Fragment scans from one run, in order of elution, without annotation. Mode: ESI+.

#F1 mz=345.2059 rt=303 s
strong (>30%): 240.2325 241.2316
medium (5-30%): 109.1009 123.1151 164.9167 168.9381 183.1744 186.0942 193.0871 198.9943 204.9591 250.9419 256.0623 259.0230 261.9459 266.2376 267.0891 269.9066 279.8843 280.9174 282.0360 332.0069

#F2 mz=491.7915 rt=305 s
strong (>30%): 156.0803 469.2816 477.7816 483.2874 491.7949
medium (5-30%): 121.0656 157.0417 170.0627 183.0919 212.0831 316.9514 331.6989 349.1017 349.7267 364.2592 403.4562 410.9298 429.9034 443.7666 483.5290 483.7774 484.2638

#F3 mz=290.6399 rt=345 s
strong (>30%): 125.0022 166.0632 184.0755 240.1020
medium (5-30%): 104.1093 117.0701 117.9979 149.1309 154.9391 162.9520 165.0525 169.0471 172.9533 172.9900 182.1250 194.9391 198.9722 199.9728 216.9776 244.0296 270.9872 273.1800

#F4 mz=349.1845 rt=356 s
strong (>30%): 349.1818
medium (5-30%): 101.0684 117.9979 127.0773 140.9160 176.9863 207.1793 209.0512 226.2173 239.2131 246.9889 264.0345 264.8958 265.1287 277.0984 287.1700 305.1277 305.2112 308.9497 319.1916 331.8734
weak (<5%): 303.3539

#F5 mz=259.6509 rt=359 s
strong (>30%): 104.1053 180.9586 184.0735 210.9679 228.9782
medium (5-30%): 125.0061 130.0242 139.0300 144.0374 149.0119 154.9430 158.0386 179.0015 181.9649 185.0697 198.9609 202.9529 226.0186 226.9693 231.1409 244.1664 256.0023

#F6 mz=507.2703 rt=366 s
strong (>30%): 184.0742 195.0013 313.2739
medium (5-30%): 104.1102 105.1076 107.9690 109.1011 111.1205 132.9911 176.9949 185.0838 196.0087 223.1032 258.1223 272.8940 273.0091 314.2735 355.9028 369.1380 374.8148 505.2674 505.3272

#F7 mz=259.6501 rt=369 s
strong (>30%): 104.1070 118.9248 132.9656 136.9281 162.9504 163.9800 180.9574 184.0705 187.1490 188.9748 192.9586 193.9591 210.9648 212.9999 226.0087 228.9700 258.0438
medium (5-30%): 69.1018 113.9216 172.9451

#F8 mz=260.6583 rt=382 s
strong (>30%): 104.1063 112.9905 162.9476 180.9564 184.0731 192.9578 198.9664
medium (5-30%): 118.9207 121.0196 130.0308 131.0035 132.8486 136.9334 154.9439 158.0408 210.9644 228.9762 236.9815 241.0136 244.0236 254.9953 258.0382

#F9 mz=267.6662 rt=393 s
strong (>30%): 104.1061 180.9599 184.0725 192.9556 210.9691
medium (5-30%): 98.9834 112.9900 117.0700 118.9199 124.9992 136.9321 139.0275 158.0335 160.9363 181.9637 198.9703 202.9641 208.9475 234.9840 237.9924 249.1923 258.0487

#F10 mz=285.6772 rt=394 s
strong (>30%): 104.1074 112.9923 162.9452 180.9579 184.0739 192.9611 198.9702 210.9678 226.0145 228.9766 236.9880 240.0250 247.1294 254.9947
medium (5-30%): 105.0707 131.0005 149.0310 158.0434 167.0419 181.9623 213.0437 277.1710

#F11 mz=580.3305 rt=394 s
strong (>30%): 104.1076
medium (5-30%): 180.9611 199.9698 272.0132 295.0494 304.0402 389.2686 419.2181 439.2339 449.2299 459.2972 460.2848 475.2494 476.2479 478.3665 483.2786 487.2166 504.2579 505.2772 518.3536 526.3344 580.3278

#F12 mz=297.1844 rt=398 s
strong (>30%): 104.1066 112.9890 125.0015 139.0298 160.0210 166.0689 184.0690 198.0914 198.9691 208.0163 210.9675 214.9272 232.9261 236.1966 246.1510 248.9503 254.9572 254.9904 269.9721 274.1640 275.1700 278.0596

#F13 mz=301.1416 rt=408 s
strong (>30%): 104.1055 112.9921 139.0295 154.9484 184.0734 198.9678
medium (5-30%): 98.9702 118.9202 120.9187 125.0045 131.0011 137.1422 160.0207 162.9472 163.0154 176.9830 183.8365 185.0771 210.9644 216.9827 222.9953 258.0479

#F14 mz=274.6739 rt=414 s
strong (>30%): 104.1072 112.9903 124.9988 131.0018 136.9304 162.9462 180.9546 184.0724 192.9579 198.9688 210.9657 259.1188
medium (5-30%): 105.1117 121.1049 149.0114 150.0384 154.9434 195.1359 211.9682 226.0209 229.9931 240.0286

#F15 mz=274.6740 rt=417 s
strong (>30%): 104.1066 112.9903 162.9473 180.9571 184.0737 192.9574 210.9688 236.9809
medium (5-30%): 105.1086 124.9994 130.0283 131.0004 132.0056 136.9297 172.9519 226.0175 228.9767 240.0297 244.0270 252.0335 254.9992 272.9975

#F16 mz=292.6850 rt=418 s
strong (>30%): 104.1074 112.9910 131.0014 162.9493 184.0721 192.9550 210.9698 240.0314 259.0383 275.1795
medium (5-30%): 168.9325 172.9541 180.9596 198.9679 209.9547 226.0117 254.9971 255.9948 258.0386 280.2899 283.7859 284.1862

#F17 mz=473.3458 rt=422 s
strong (>30%): 473.3447
medium (5-30%): 109.0989 173.0815 185.0804 190.9307 192.0792 195.1808 222.2447 222.9454 234.9169 256.2250 296.2312 310.2135 314.9000 321.0892 332.2611 334.8891 384.1692 425.1468 427.2339 457.2967 471.3062

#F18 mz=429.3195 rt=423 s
strong (>30%): 429.3194
medium (5-30%): 123.0866 150.1266 158.9606 173.0763 188.9177 226.9522 275.1307 302.8791 311.2907 322.0565 339.8167 358.2643 371.1403 391.4039
weak (<5%): 216.7636 297.1191 312.9185 423.3352 423.7776

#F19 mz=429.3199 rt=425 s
strong (>30%): 429.3174
medium (5-30%): 110.8564 110.9948 158.9633 246.9078 249.1457 250.9332 261.1517 262.9333 263.1334 270.9252 301.1398 311.3001 312.3068 313.7469 324.3361 352.1697 371.2558 373.2294 427.3047
weak (<5%): 313.8879 344.8433

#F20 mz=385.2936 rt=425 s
strong (>30%): 385.2911
medium (5-30%): 109.0970 111.0808 129.0572 144.9274 174.0283 188.9234 202.0045 206.9504 232.9297 285.1704 287.1206 324.3172 331.2070 338.1573 382.0820 383.7488
weak (<5%): 357.8430

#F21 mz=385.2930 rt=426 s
strong (>30%): 385.2946
medium (5-30%): 99.0816 126.0274 151.0450 159.8402 184.1342 222.9101 226.9095 233.0694 245.1129 277.1483 299.1710 306.8372 324.3288 325.3295 327.2240 340.0591 340.8817
weak (<5%): 171.0013

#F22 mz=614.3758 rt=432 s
strong (>30%): 104.1068 487.3134 546.3868 547.4160
medium (5-30%): 185.1232 226.9505 262.9288 322.1877 336.2226 336.9309 389.2481 392.8845 465.2609 485.2704 486.3087 488.3258 489.3087 499.2639 529.3143 544.3600 547.3824 612.4095

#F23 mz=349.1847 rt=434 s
strong (>30%): 349.1851
medium (5-30%): 133.0691 158.9606 181.0121 207.0045 214.9216 248.0502 289.1495 298.1526 330.0522

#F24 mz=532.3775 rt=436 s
strong (>30%): 104.1083 473.2983 474.2992 532.3755
medium (5-30%): 102.8508 184.0698 184.1664 193.0872 239.1759 244.1133 262.9209 264.1313 271.2228 322.8640 377.8799 402.1305 471.2759 471.3148 477.1656 486.3429 489.2806 530.4426

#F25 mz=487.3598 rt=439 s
strong (>30%): 487.3623
medium (5-30%): 153.0722 190.0303 216.9252 232.9238 266.1445 271.1286 276.9466 289.9324 315.1517 317.1439 318.8651 333.8347 383.1607 384.1547 399.2593 401.2635 471.3247 485.3303 485.4099

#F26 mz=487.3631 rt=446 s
strong (>30%): 487.3593
medium (5-30%): 129.9853 153.0642 194.9331 200.9547 255.0124 263.1906 282.9289 300.9074 302.1792 350.7507 353.1888 353.2262 353.2636 355.1288 383.1551 401.2249 408.8987 411.1433 444.3092 485.2386 485.3201

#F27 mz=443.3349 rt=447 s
strong (>30%): 443.3314
medium (5-30%): 111.0551 146.0262 160.9259 204.9418 220.9348 236.9247 244.8815 253.1058 278.9559 336.8799 359.2510 367.2237 369.1636 423.2686 441.3210

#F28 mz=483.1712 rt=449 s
strong (>30%): 347.1938
medium (5-30%): 104.1036 150.0654 151.0764 184.0393 237.9431 253.1410 265.1089 302.1725 322.0597 327.2017 329.1882 342.1903 344.0630 344.3215 348.1998 351.2021 394.2592 414.2284 433.2812 463.3682 481.2581

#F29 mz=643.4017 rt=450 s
strong (>30%): 341.1789
medium (5-30%): 85.9242 104.1282 189.0486 200.9501 236.9156 288.9425 304.9149 312.2529 341.2372 342.1825 343.1886 344.0886 345.1755 351.1869 360.1890 363.1886 376.2987 501.3432 561.3650 575.3660 577.1001

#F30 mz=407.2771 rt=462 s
strong (>30%): 407.2764
medium (5-30%): 125.0148 149.0224 169.0415 195.0999 241.0042 257.1845 268.9690 281.1833 282.9122 295.1478 297.2181 315.2281 320.2157 329.1988 365.2131 379.1765 387.2056 389.2132 391.1985 399.2696 405.3170

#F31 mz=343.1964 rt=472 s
strong (>30%): 111.9834 131.0844 133.1029 343.1963
medium (5-30%): 97.9653 105.0054 109.1020 119.0170 121.1008 137.0297 145.0996 153.0251 175.1533 181.0520 183.0364 190.1175 193.0605 201.0462 221.1452 223.0643 250.0947 265.1931

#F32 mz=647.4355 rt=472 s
strong (>30%): 343.1945
medium (5-30%): 327.2142 344.1949 345.1992 361.2040
weak (<5%): 174.0882 201.9700 277.1776 323.1465 343.1371 343.3599 347.1855 354.3683 356.2365 361.2687 362.2089 363.2104 364.0125 364.2594 365.2057 384.2198 647.4294

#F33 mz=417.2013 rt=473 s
strong (>30%): 349.2101 350.2167
medium (5-30%): 93.0680 149.0262 150.1242 158.0359 165.0829 185.1236 211.0758 328.2104 343.1992 345.6745 348.2991 349.1502 351.2171 352.2174 352.3668 373.2247 377.2610 401.2528 414.3216 415.3431

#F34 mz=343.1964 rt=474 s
strong (>30%): 183.0305 343.1944
medium (5-30%): 91.0552 93.0717 107.0831 111.9816 123.0111 131.0105 131.0925 133.0320 133.0595 135.1151 153.0277 153.0714 159.0454 167.0317 169.0528 171.0354 193.0148 215.1077 262.0776 297.1422

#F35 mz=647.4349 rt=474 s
strong (>30%): 343.1925 344.1943 361.2072
medium (5-30%): 104.1078 171.0370 210.9221 226.9577 245.1150 283.1496 345.2025 346.0106 349.2068 349.9867 362.2086 363.1959 375.9471 379.2768 423.2643 466.8481 510.2854 515.1342 576.2202

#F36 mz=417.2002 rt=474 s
strong (>30%): 349.2130 350.2247
medium (5-30%): 137.1329 150.1285 151.1275 158.9626 159.1107 161.1000 194.9329 219.0956 303.2038 317.0926 321.2168 331.2236 342.1897 345.2373 348.3950 353.3979 358.2067 369.1940 379.2109 415.3057

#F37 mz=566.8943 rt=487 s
strong (>30%): 226.9523 564.4394
medium (5-30%): 104.1049 167.9826 200.0262 200.9476 268.1703 294.9823 296.9579 330.9167 345.1199 362.9221 423.4032 499.1675 504.3386 511.1504 522.1607 540.4774 561.8895 565.2156 565.3433 565.3787

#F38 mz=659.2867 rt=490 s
strong (>30%): 659.2855
medium (5-30%): 226.9571 258.1976 262.9392 306.9170 351.2273 352.2438 353.2268 375.2115 377.0294 391.1685 393.3434 476.8571 509.2893 523.1799 529.3661 581.3976 589.4294 601.1264 602.4104 656.4211
weak (<5%): 446.9253

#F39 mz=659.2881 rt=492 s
strong (>30%): 659.2856
medium (5-30%): 158.9630 184.0746 226.9486 273.0351 277.1347 278.9166 302.9240 302.9655 310.9045 326.9032 341.2451 352.9089 359.2480 450.3903 457.2925 486.8435 523.1798 590.4154 592.3658 621.3926 657.4617

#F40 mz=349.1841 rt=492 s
strong (>30%): 349.1812
medium (5-30%): 195.1336 196.9615 250.0822 291.1495 293.1360 307.1861

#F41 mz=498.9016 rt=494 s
strong (>30%): 158.9630 226.9528 363.2301 497.3228
medium (5-30%): 184.0721 227.1553 228.9495 229.8960 262.9298 277.9506 294.9348 295.9473 313.2075 325.0064 371.2479 439.3346 442.8079 443.1765 452.2765 457.3143 496.3219 497.2510

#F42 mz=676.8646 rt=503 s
strong (>30%): 200.9511 336.9267
medium (5-30%): 215.0995 226.9484 265.9573 266.9755 316.1550 337.9224 338.9329 362.9427 381.2803 384.2590 385.1763 394.1607 394.8481 404.9223 411.2004 420.2124 447.9313 477.8527 555.1262 587.3342

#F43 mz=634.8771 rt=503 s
strong (>30%): 158.9630 226.9534
medium (5-30%): 104.1121 140.1491 151.1475 184.0738 226.9961 294.9378 330.9203 362.9389 431.1466 431.1797 437.1926 449.4109 450.8803 453.8560 472.8845 504.3519 586.3651 631.4451 632.4680 633.2908

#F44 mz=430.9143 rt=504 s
strong (>30%): 158.9653 226.9502
medium (5-30%): 149.0602 161.1862 189.0105 227.9564 228.9601 294.9376 298.2141 311.3008 317.2455 318.7077 321.2031 343.1518 358.2412 369.3553 371.2126 387.1039 389.1896 413.3215 429.2104 429.3300

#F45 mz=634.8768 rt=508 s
strong (>30%): 158.9642 226.9504
medium (5-30%): 90.9792 184.0729 197.0867 200.9509 227.9567 277.1704 294.9349 362.9305 363.2262 365.9318 368.0745 429.1767 430.9193 434.8893 447.3491 449.4267 499.3885 591.3378 631.4375 632.5382

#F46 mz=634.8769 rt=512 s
strong (>30%): 226.9529
medium (5-30%): 158.9666 184.0722 227.9480 243.9615 288.9334 294.8666 299.1917 326.2744 362.9207 399.1874 429.8880 438.2594 504.3484 554.3866 555.3710 565.3395 570.8419 586.2602 592.3475 620.5209
weak (<5%): 585.6677

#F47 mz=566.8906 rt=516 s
strong (>30%): 226.9518
medium (5-30%): 105.1095 158.0885 158.9653 222.1587 280.8911 294.9413 295.9196 326.8024 337.0669 361.2840 395.1729 418.3176 423.1467 445.8362 451.3326 461.3786 497.3816 499.1674 528.2723 564.4398 565.2820

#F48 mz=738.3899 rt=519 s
strong (>30%): 738.3892
medium (5-30%): 174.9535 200.9562 226.9532 229.0970 270.9675 294.9381 294.9620 301.2052 313.9334 327.9442 330.9041 373.2983 377.3002 381.2768 398.9050 403.2891 430.9146 566.9016 681.4725 684.2861 732.1951

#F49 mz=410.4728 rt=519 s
strong (>30%): 410.4753
medium (5-30%): 123.1173 137.1357 149.0216 165.1650 173.0947 189.0939 209.1261 237.1215 240.1436 242.2918 325.2253 328.2146 335.3521
weak (<5%): 325.7566 408.1958 408.8635

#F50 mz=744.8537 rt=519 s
strong (>30%): 385.2339
medium (5-30%): 193.0902 227.9598 265.9624 269.2177 301.2086 318.8966 336.9276 375.3197 381.2807 386.2323 404.9119 410.4699 430.9257 469.9337 472.9032 538.9263 540.8812 566.9158 608.9003 610.7777 635.8884

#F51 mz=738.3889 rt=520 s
strong (>30%): 738.3859
medium (5-30%): 200.9563 226.9497 229.0970 265.9678 273.1537 289.1361 326.8927 327.9046 328.9288 378.9139 381.2828 381.3235 385.2265 450.8259 450.8893 530.7778 558.8372 603.4860 634.1782 668.3198 736.5096

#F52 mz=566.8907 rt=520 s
strong (>30%): 226.9547
medium (5-30%): 90.9891 130.0009 158.9629 162.0543 174.0649 174.9377 213.0062 218.0930 226.9843 230.9473 231.0320 239.0562 267.1514 346.2155 359.2521 362.9279 365.1074 367.0875 527.3218 543.3315 564.3268

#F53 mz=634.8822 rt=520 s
strong (>30%): 226.9501 227.9525 362.9256 498.8922
medium (5-30%): 106.0490 155.0110 156.0211 158.9688 197.0790 271.1183 294.9464 396.7454 417.2400 427.8640 431.9450 438.9175 445.5131 447.3740 449.4170 450.4184 522.6135 575.4248

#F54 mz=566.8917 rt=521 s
strong (>30%): 158.9613 226.9515
medium (5-30%): 124.0446 157.0969 159.0812 184.0667 227.9449 230.9323 262.9170 273.9208 284.9485 293.2046 301.2088 339.1643 362.9319 386.2361 430.9200 479.2292 550.3965 564.3839 564.4500 565.2920

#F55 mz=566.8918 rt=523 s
strong (>30%): 158.9637 226.9527
medium (5-30%): 105.1094 163.0791 196.0935 200.9529 205.0844 227.9554 242.9255 262.9243 297.9459 320.8856 362.9157 364.8898 379.1455 385.2382 434.3130 481.2601 501.3433 563.3615

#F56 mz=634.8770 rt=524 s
strong (>30%): 158.9673 226.9520
medium (5-30%): 90.9794 104.1062 165.8662 184.0741 185.0757 227.9539 278.1457 288.9325 294.9414 296.9883 317.0930 352.8935 362.9259 374.2054 375.3651 437.2170 499.3713 581.2432 614.4233 632.4727

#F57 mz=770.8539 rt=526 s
strong (>30%): 184.0695 226.9536 362.9268
medium (5-30%): 158.9681 200.9703 229.0036 262.0752 363.9352 363.9673 413.2574 413.8725 430.9186 431.9327 462.8719 463.8958 483.2846 509.4153 566.9069 572.8637 588.4395 642.4289 699.4190

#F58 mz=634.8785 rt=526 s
strong (>30%): 158.9626 184.0725 226.9520
medium (5-30%): 129.0683 215.0850 227.2196 253.1381 293.1021 294.8525 294.9395 341.2379 350.2000 362.9292 430.9237 449.3993 549.3413 560.4094 598.3777 598.8928 600.3949 614.4474 632.4485

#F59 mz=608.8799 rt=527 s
strong (>30%): 200.9505
medium (5-30%): 135.0042 194.9998 202.9524 226.9530 242.9266 271.1077 292.8731 300.0518 310.9326 313.3616 336.9282 363.1317 397.2241 398.2282 436.3983 437.3708 575.5139 576.9088 585.2369 604.8197 606.3806

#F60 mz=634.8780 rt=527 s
strong (>30%): 184.0722 226.9533
medium (5-30%): 90.9717 98.0991 104.1076 113.0142 158.9648 185.0773 206.2002 227.9622 284.9778 294.9321 349.1944 362.9286 383.0732 430.9145 590.5110 598.8828 614.4615 615.4525 632.4500 633.3317

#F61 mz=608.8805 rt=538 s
strong (>30%): 200.9527
medium (5-30%): 158.9675 184.0796 201.9556 207.8353 226.9519 258.1235 265.9517 268.9329 269.9522 289.2199 294.8416 330.2322 336.9236 337.9291 378.9012 414.2806 446.9034 496.3115 519.3031 567.3218 605.4031

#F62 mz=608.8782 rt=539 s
strong (>30%): 200.9531 226.9516
medium (5-30%): 201.9671 220.9469 264.1279 288.9292 305.8472 306.9131 311.2516 336.3508 336.9208 336.9692 337.7282 341.2227 356.1837 425.3845 448.9128 496.2987 527.3481 539.2883 557.3599 573.8350

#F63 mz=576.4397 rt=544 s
strong (>30%): 155.0073 404.4244 405.4262 422.4386 461.3325 576.4343
medium (5-30%): 107.9671 143.1004 200.9577 226.9545 239.9280 264.2807 298.9233 310.9261 372.1690 423.4343 503.4192 528.3876 558.4249 559.4213 573.5364 573.8558

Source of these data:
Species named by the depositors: Scleractinia
Mass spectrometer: maXis
Preparation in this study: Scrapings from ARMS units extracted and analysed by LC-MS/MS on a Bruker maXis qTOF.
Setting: coral reef with pH gradient, Papua New Guinea
Method: maXis qTOF LC-MS
Material: ARMS unit scrapings
Data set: Papua New Guinea pH gradient ARMS
